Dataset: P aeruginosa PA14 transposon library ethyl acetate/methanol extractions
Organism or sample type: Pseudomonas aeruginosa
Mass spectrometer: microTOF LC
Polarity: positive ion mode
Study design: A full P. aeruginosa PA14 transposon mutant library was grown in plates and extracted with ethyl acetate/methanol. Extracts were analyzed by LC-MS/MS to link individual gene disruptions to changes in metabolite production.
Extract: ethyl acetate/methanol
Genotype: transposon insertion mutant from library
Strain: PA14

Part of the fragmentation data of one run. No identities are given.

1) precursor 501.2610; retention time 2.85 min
mz,intensity
415.189,11
408.185,13
390.181,9
365.217,14
337.226,25
329.188,16
301.186,17
269.161,11
261.127,17
252.134,15
245.129,24
240.163,13
233.123,24
231.115,19
230.115,100
229.099,43
224.136,12
217.134,29
213.087,23
204.134,12
188.074,14
184.081,27
183.148,54
155.082,50
136.072,17
120.082,13
86.096,10
70.066,39

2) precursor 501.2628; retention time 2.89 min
mz,intensity
476.250,6
415.196,7
408.199,8
365.220,10
338.222,8
337.224,28
329.186,7
318.147,6
302.159,6
301.191,22
269.161,8
261.126,25
252.136,21
245.132,12
240.168,9
233.131,13
231.119,8
230.115,100
217.133,22
213.088,20
211.144,6
204.142,7
183.148,31
155.082,56
136.078,6
127.089,6
120.080,10
70.067,17

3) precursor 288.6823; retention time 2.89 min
mz,intensity
252.155,6
251.160,8
235.154,3
234.122,3
233.139,3
229.159,3
224.161,9
223.157,43
221.148,4
206.130,10
193.139,4
190.130,3
180.141,3
179.138,5
178.135,54
141.100,5
138.065,5
136.103,4
127.089,4
116.072,11
111.076,5
110.073,100
107.067,5
95.061,12
93.044,11
86.100,5
82.052,3
70.068,7

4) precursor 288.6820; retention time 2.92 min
mz,intensity
286.200,4
251.152,24
233.130,5
224.155,15
223.161,55
207.131,5
206.129,5
200.110,3
194.124,3
193.130,4
179.131,7
178.133,68
169.075,4
168.157,4
166.070,4
155.105,4
152.151,4
137.089,5
136.096,5
119.058,4
116.069,11
111.080,3
110.073,100
95.060,7
93.043,9
84.085,4
83.059,11
70.068,13

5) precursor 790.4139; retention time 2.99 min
mz,intensity
790.416,18
530.298,12
505.248,5
408.189,7
390.178,6
384.232,12
383.229,100
337.233,5
302.152,4
287.182,6
286.179,24
270.147,4
262.123,5
261.127,8
253.107,4
245.125,8
244.910,4
233.130,28
230.158,8
229.154,58
217.134,7
183.907,4
183.150,4
155.080,12
136.081,5
127.087,6
126.060,4
120.083,7

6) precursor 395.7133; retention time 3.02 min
mz,intensity
363.170,8
315.099,9
302.145,11
292.147,10
290.154,15
274.145,9
261.127,42
245.127,26
234.131,10
233.130,41
232.118,9
230.147,10
229.152,37
218.132,8
217.136,100
197.128,8
193.100,12
182.139,8
155.084,23
147.044,27
143.091,9
137.079,12
136.076,79
132.076,13
127.087,10
120.083,19
119.051,13
70.066,24

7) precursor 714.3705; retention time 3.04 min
mz,intensity
712.425,23
481.289,8
444.262,9
438.170,8
416.212,14
395.235,8
365.218,14
340.106,8
337.225,10
328.164,8
289.126,9
288.151,8
283.110,8
282.114,8
261.122,9
258.110,8
255.098,8
245.117,17
244.128,100
240.165,13
229.146,9
223.105,9
215.048,8
204.133,7
184.071,9
147.082,10
136.081,9
86.095,8

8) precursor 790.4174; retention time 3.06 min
mz,intensity
790.412,24
627.345,4
562.270,4
531.310,3
530.296,8
505.248,3
408.191,7
390.178,8
385.235,4
384.232,11
383.229,100
337.223,4
287.183,3
286.176,28
270.147,3
261.124,21
252.137,5
245.133,8
234.131,3
233.130,20
230.165,4
229.156,45
217.132,6
183.150,3
155.080,12
136.077,8
120.083,12
70.067,3

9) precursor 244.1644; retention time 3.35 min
mz,intensity
242.156,18
225.108,12
214.077,9
211.104,18
200.101,10
199.092,10
186.085,15
185.048,15
184.078,46
178.025,12
172.079,45
168.074,17
162.055,14
161.107,13
160.075,22
159.067,100
155.073,15
147.075,15
130.074,13

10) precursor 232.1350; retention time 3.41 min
mz,intensity
232.137,79
230.153,11
200.083,8
188.089,5
187.063,7
186.092,5
185.076,7
177.040,10
176.142,8
176.066,9
175.065,57
174.076,8
173.119,9
172.071,8
162.055,14
160.074,7
159.067,100
158.067,15
152.064,8
147.075,6
146.057,6
144.046,7
130.060,6
117.858,7

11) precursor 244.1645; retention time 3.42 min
mz,intensity
242.151,15
219.030,6
214.087,7
210.090,7
200.074,11
194.106,9
185.084,27
184.073,23
183.069,7
177.040,9
175.063,9
172.078,24
171.980,6
171.070,7
170.096,6
162.048,7
161.083,6
160.082,7
159.069,100
158.064,9
154.075,6
134.059,5
131.072,9
130.067,6
120.054,7

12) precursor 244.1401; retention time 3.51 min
mz,intensity
242.155,41
228.064,14
226.123,7
214.077,9
212.109,9
210.095,8
202.126,8
198.086,7
188.073,18
187.093,16
186.057,12
185.090,12
184.071,26
183.069,21
176.075,7
175.067,21
174.059,15
172.076,45
162.055,8
160.070,6
159.069,100
158.059,16
154.078,8
146.056,21
144.053,6
132.044,7
120.054,7
118.065,10

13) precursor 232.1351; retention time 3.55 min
mz,intensity
232.136,79
230.136,6
196.064,9
194.097,6
189.074,9
188.063,14
186.057,7
176.068,16
175.063,100
174.059,7
173.077,9
172.077,5
159.067,7
147.068,16
146.056,19
140.979,8
130.067,9
118.072,7

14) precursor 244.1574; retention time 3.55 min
mz,intensity
242.157,40
226.248,13
212.102,22
198.084,16
188.071,9
187.091,13
186.062,27
185.079,33
184.075,71
182.088,15
176.066,12
175.061,31
173.077,20
172.077,42
167.076,10
163.144,14
162.060,14
160.067,11
159.068,100
158.058,21
156.091,15
146.057,10
144.046,13
130.064,17
92.068,10
68.017,10

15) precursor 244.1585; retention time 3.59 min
mz,intensity
242.151,57
227.124,16
213.108,12
212.105,31
201.075,12
200.066,16
190.033,10
186.062,20
185.084,45
184.076,50
175.061,42
173.076,12
172.077,33
168.086,13
167.067,13
162.063,15
160.071,26
159.066,100
158.064,12
147.075,17
146.056,11
137.923,9
106.040,16
104.054,14

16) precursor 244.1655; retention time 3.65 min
mz,intensity
244.169,100
242.155,21
213.081,4
201.076,4
198.841,4
198.096,4
188.071,7
186.064,4
185.083,18
184.077,12
183.065,4
175.064,26
174.056,12
173.087,4
172.079,10
169.076,5
168.091,3
160.070,16
159.069,94
158.056,6
154.075,4
146.062,19
145.057,4
144.042,4
133.057,4
128.047,4
120.048,5
116.052,4

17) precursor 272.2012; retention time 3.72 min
mz,intensity
272.199,100
270.187,60
256.157,3
245.149,5
214.091,4
213.155,6
202.098,4
198.092,4
196.082,4
194.123,6
188.069,8
186.098,3
185.082,21
184.076,38
183.967,3
182.096,3
178.048,5
175.069,6
173.081,9
172.077,27
168.077,4
160.071,9
159.069,57
158.059,6
133.049,4
130.066,6
120.040,5
91.049,4

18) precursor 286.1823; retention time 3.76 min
mz,intensity
286.182,60
270.185,58
212.112,5
207.112,6
202.087,8
200.107,10
199.105,9
198.092,27
197.083,5
188.073,13
187.058,6
186.085,12
185.084,6
184.077,33
183.068,14
175.063,20
174.092,6
172.074,15
171.070,7
170.054,14
168.082,6
162.055,10
160.075,24
159.067,100
158.058,10
145.057,11
128.046,7
117.056,6

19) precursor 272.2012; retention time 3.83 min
mz,intensity
272.200,100
270.186,75
229.171,5
226.123,2
223.095,3
201.066,3
199.101,4
188.072,3
186.088,10
185.081,22
184.075,40
183.074,4
178.050,3
176.064,3
175.059,6
174.092,2
173.086,7
172.076,28
169.083,7
168.080,13
162.055,2
160.073,9
159.068,65
147.067,2
146.064,6
141.085,3
132.081,2
130.074,2

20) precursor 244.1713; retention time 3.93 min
mz,intensity
244.170,100
242.154,24
201.121,1
198.086,2
187.095,3
186.085,7
185.083,14
184.076,23
175.063,2
173.081,3
172.077,19
169.083,1
168.081,3
162.047,1
161.077,1
160.072,9
159.069,56
158.064,1
155.061,1
147.060,1
146.062,1
145.054,2
144.038,1
130.065,2
130.001,1
129.073,1
128.047,1
118.981,1

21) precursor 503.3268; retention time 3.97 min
mz,intensity
396.973,3
367.825,2
282.146,2
262.821,1
262.171,5
261.170,5
260.164,30
246.172,1
245.172,19
244.169,100
243.177,3
242.144,4
200.137,2
189.147,3
183.070,2
171.140,2
163.805,2
159.027,2
95.083,2

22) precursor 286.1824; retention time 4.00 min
mz,intensity
286.181,100
284.195,12
270.194,9
268.167,8
226.122,15
212.110,10
202.085,7
201.076,7
199.089,9
198.092,43
188.068,12
186.065,7
185.082,15
184.075,39
183.070,12
176.068,23
175.064,53
174.066,7
173.077,7
172.079,13
162.053,10
160.074,22
159.067,43
158.060,24
146.061,8
145.049,7
132.053,8
116.052,9

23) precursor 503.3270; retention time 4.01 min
mz,intensity
360.128,7
277.083,6
267.075,6
261.173,8
260.166,30
246.178,9
245.163,4
244.172,100
230.108,5
222.011,7
171.139,17
153.127,19
134.022,7
120.075,6

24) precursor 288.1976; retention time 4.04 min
mz,intensity
288.198,100
286.180,35
270.184,3
226.122,3
212.102,4
202.085,4
200.098,3
198.091,17
189.076,5
188.068,6
187.091,4
186.080,5
185.080,8
184.075,14
183.069,15
176.071,5
175.063,18
172.076,8
162.053,11
160.071,6
159.069,40
158.060,12
156.079,3
155.073,2
147.066,3
146.060,4
144.048,3
130.059,3

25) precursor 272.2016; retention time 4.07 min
mz,intensity
272.200,100
270.186,38
229.167,1
202.089,1
200.081,2
199.104,1
198.091,4
188.067,3
187.093,1
186.094,8
185.083,24
184.076,33
175.063,10
174.135,1
174.054,1
173.083,7
172.075,32
169.083,1
168.080,7
162.052,1
160.068,6
159.069,57
158.063,2
148.074,2
133.053,1
131.073,1
130.063,2
103.055,1

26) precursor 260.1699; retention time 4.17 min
mz,intensity
260.169,100
258.160,1
202.086,1
189.077,4
188.071,13
186.056,1
176.068,8
175.065,42
174.055,1
162.057,1
159.065,1
158.062,1
148.072,1
147.070,11
146.061,6
133.053,1
130.066,1
118.067,1

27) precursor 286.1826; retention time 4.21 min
mz,intensity
286.182,100
284.201,12
270.186,8
240.137,11
226.125,7
212.110,7
202.084,5
200.080,12
199.096,10
198.091,41
188.073,18
187.065,4
186.087,16
185.084,15
184.075,40
183.072,14
176.070,4
175.063,32
174.058,12
173.074,5
172.074,34
162.055,28
160.072,17
159.069,67
158.059,16
156.082,9
146.060,6
144.047,11

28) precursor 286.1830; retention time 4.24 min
mz,intensity
286.181,100
284.201,10
242.155,5
240.133,8
226.122,5
212.109,8
202.089,6
199.094,12
198.092,37
188.071,21
186.071,5
185.082,15
184.075,48
183.070,24
176.070,10
175.064,40
174.054,13
172.077,32
171.068,6
162.054,26
160.074,11
159.068,78
158.061,17
147.068,7
146.061,8
145.043,4
144.043,6
130.066,6

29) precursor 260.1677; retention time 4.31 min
mz,intensity
260.167,100
258.152,43
214.086,1
203.087,1
202.087,4
201.079,4
200.071,5
189.076,4
188.070,17
187.058,9
186.056,58
184.076,1
177.074,1
176.068,11
175.064,55
174.056,5
172.075,1
170.055,1
162.056,1
159.068,1
158.064,1
148.071,1
147.068,17
146.061,11
134.059,1
130.066,1
119.072,1
118.068,1

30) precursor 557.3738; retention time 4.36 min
mz,intensity
485.368,4
302.179,4
289.210,4
288.196,58
287.178,27
286.182,100
285.217,3
284.726,2
284.206,4
274.183,18
273.204,22
272.204,77
271.187,15
270.185,96
269.325,4
269.173,9
213.139,4
198.105,5
185.085,5
160.074,4
159.077,4
109.101,4

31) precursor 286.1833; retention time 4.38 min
mz,intensity
286.181,100
284.200,17
268.168,4
241.144,5
240.141,8
226.124,9
212.103,6
202.086,6
199.096,10
198.092,44
188.069,13
186.083,21
185.083,9
184.075,35
183.067,10
176.071,8
175.063,45
174.056,6
173.083,7
172.076,18
162.056,24
160.073,11
159.069,76
158.060,17
147.067,6
146.062,10
144.046,10
132.046,5

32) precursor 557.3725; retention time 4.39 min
mz,intensity
514.652,4
300.198,2
289.197,4
288.197,48
287.180,21
286.181,79
285.203,5
284.193,4
274.142,3
273.207,13
272.200,78
271.191,14
270.185,100
265.058,3
240.136,3
213.127,2
212.096,4
199.101,3
185.084,2
183.070,3
172.075,3
159.070,3

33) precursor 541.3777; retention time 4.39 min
mz,intensity
458.112,1
454.205,1
393.109,1
383.277,1
289.224,1
288.190,2
286.180,2
274.183,3
273.202,14
272.201,93
272.061,1
271.188,27
270.185,100
268.932,1
268.191,1
220.201,1
201.013,1
186.099,2
185.091,2
173.077,2
159.064,2
155.900,1
119.079,2
93.875,1

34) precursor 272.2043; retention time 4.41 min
mz,intensity
272.203,100
270.187,39
199.097,1
198.092,2
188.072,1
187.094,1
186.089,5
185.083,14
184.077,27
175.064,2
174.084,1
173.080,3
172.077,17
170.063,1
168.081,4
160.073,5
159.070,32
158.061,1
130.066,1

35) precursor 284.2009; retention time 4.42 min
mz,intensity
284.201,44
268.169,13
240.135,22
226.120,16
212.107,32
202.089,12
200.077,14
199.096,19
198.091,100
188.072,26
186.059,62
185.081,25
184.075,83
183.067,38
176.072,10
175.063,28
174.056,21
173.075,7
172.075,37
171.073,11
162.055,30
160.074,19
159.068,80
158.059,40
156.080,11
146.058,29
144.046,13
130.064,9

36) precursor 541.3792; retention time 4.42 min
mz,intensity
447.357,1
355.173,1
286.188,2
273.201,11
272.933,1
272.201,76
271.187,18
270.187,100
269.102,1
230.147,1
185.093,1
184.080,1

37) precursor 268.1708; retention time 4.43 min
mz,intensity
200.106,1
199.099,2
198.092,13
186.091,11
185.084,55
184.077,100
183.065,2
173.082,2
172.076,19
170.061,3
169.083,1
168.082,14
160.075,3
159.068,48
158.062,2
130.065,2

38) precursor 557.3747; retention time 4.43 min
mz,intensity
337.712,4
299.260,3
289.193,4
288.196,72
287.193,3
286.182,75
285.211,2
284.194,7
275.145,2
273.201,17
272.200,100
271.183,23
270.709,1
270.293,3
270.185,100
268.932,3
200.101,3
186.083,2
185.081,3
184.071,3
174.051,3
173.081,2
172.080,4
162.055,2
160.073,5
159.067,2
146.064,2
135.116,2

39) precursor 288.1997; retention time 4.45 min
mz,intensity
288.197,100
286.181,34
270.184,2
240.137,3
226.124,2
212.107,3
199.096,4
198.091,12
197.086,1
188.071,5
187.087,1
186.087,13
185.083,4
184.076,13
183.068,6
176.069,2
175.063,12
174.057,2
173.083,3
172.076,11
162.056,11
160.073,6
159.069,43
158.060,7
156.078,2
147.067,2
146.061,2
144.044,3

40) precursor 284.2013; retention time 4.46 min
mz,intensity
284.201,17
268.170,9
254.152,6
240.138,16
226.126,15
212.107,30
202.086,6
200.073,6
199.097,15
198.092,100
188.070,16
186.059,38
185.084,29
184.076,91
183.070,45
176.065,7
175.064,34
174.054,13
172.077,24
171.068,6
162.057,22
160.076,13
159.069,79
158.060,25
156.080,9
146.060,14
145.052,6
144.048,9

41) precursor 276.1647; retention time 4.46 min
mz,intensity
274.183,100
273.205,13
202.083,2
200.102,1
189.079,3
188.069,13
176.066,6
175.064,38
174.062,2
173.079,2
172.076,2
161.070,2
160.071,2
159.066,2
147.067,7
146.061,4
130.067,1

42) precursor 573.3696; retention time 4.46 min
mz,intensity
571.278,2
499.909,2
291.211,2
290.211,2
289.199,19
288.196,100
287.184,17
286.181,96
285.194,3
284.202,2
272.205,3
270.177,4
240.116,2
200.110,3
199.092,2
186.088,2
185.074,2
184.080,1
177.074,2
174.059,2
173.085,2
162.063,1
158.064,2

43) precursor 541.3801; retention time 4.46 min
mz,intensity
525.276,2
509.215,2
386.477,3
371.170,3
355.162,3
326.238,2
289.202,3
288.192,2
286.174,3
274.179,2
273.203,6
272.202,88
271.814,2
271.191,19
270.185,100
269.994,2
268.848,2
212.112,2
186.100,2
185.079,5
173.085,2
172.076,2

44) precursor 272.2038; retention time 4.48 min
mz,intensity
272.203,100
270.187,41
199.096,1
198.091,2
188.072,2
186.088,5
185.083,18
184.077,28
183.068,1
175.063,7
173.082,3
172.076,16
169.085,1
168.082,4
160.073,6
159.070,31
158.062,1
147.068,2
146.061,1
130.065,1

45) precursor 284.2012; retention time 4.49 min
mz,intensity
284.199,17
268.173,8
254.157,6
240.138,23
226.125,15
212.109,18
202.084,7
199.097,15
198.092,100
196.077,6
188.070,20
186.056,37
185.083,27
184.076,86
183.069,37
176.073,8
175.062,33
174.054,18
173.080,7
172.076,27
162.055,23
160.075,15
159.068,61
158.060,21
147.068,6
146.061,15
144.046,13
130.068,7

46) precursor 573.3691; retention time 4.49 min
mz,intensity
472.949,3
362.259,2
316.276,2
312.198,2
303.198,2
298.199,2
290.202,2
289.199,14
288.302,3
288.195,100
287.185,21
286.180,91
285.216,2
284.201,7
275.176,3
274.188,3
272.209,3
268.169,2
257.148,2
241.114,2
216.105,2
198.092,3
188.070,3
174.059,2
172.072,4
162.050,2
160.073,3
133.042,2

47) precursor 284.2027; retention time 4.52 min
mz,intensity
284.202,64
268.167,8
254.159,5
240.138,14
226.124,16
213.116,5
212.106,25
202.086,8
199.097,13
198.091,100
188.069,23
186.058,39
185.082,26
184.075,82
183.070,33
175.063,21
174.056,14
173.080,5
172.076,28
171.067,5
162.056,14
160.075,16
159.068,72
158.061,23
156.080,12
146.060,18
145.050,5
144.047,5

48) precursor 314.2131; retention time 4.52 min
mz,intensity
314.211,100
312.189,26
270.181,12
216.096,19
212.104,10
202.080,20
198.090,15
197.074,11
196.076,39
185.081,25
184.074,47
176.072,10
175.059,23
172.075,51
168.098,10
162.055,26
160.077,16
159.067,85
158.994,10
158.059,22
157.047,13
153.016,9
146.059,17
145.061,9
132.073,11
124.992,10
118.065,17
107.046,10

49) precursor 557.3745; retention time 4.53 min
mz,intensity
534.725,3
290.202,3
289.197,5
288.196,45
287.186,11
286.179,45
285.944,1
285.206,4
284.202,9
273.329,1
273.199,8
272.201,65
271.190,22
270.185,100
268.159,1
255.036,1
242.194,1
212.114,1
199.101,2
198.867,1
198.103,1
188.070,1
186.055,2
185.079,2
184.084,1
172.079,3
160.079,1
81.067,2

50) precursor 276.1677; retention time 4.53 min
mz,intensity
274.187,100
273.203,65
272.190,1
256.137,2
255.780,2
230.127,2
202.085,3
201.075,2
200.109,3
190.083,3
189.072,2
188.069,10
187.093,5
186.087,2
184.114,1
182.079,1
176.067,11
175.063,47
174.075,4
173.077,6
172.073,3
162.063,3
161.073,6
160.070,20
159.068,21
149.076,2
147.067,10
146.061,8

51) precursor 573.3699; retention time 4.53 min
mz,intensity
437.196,4
363.145,4
300.202,8
299.217,10
298.216,7
294.329,6
289.194,21
288.197,100
287.181,28
286.181,47
285.198,14
284.204,27
272.206,11
271.189,6
270.177,6
202.080,5
190.033,4
189.059,4
188.070,5
172.074,13
159.067,4
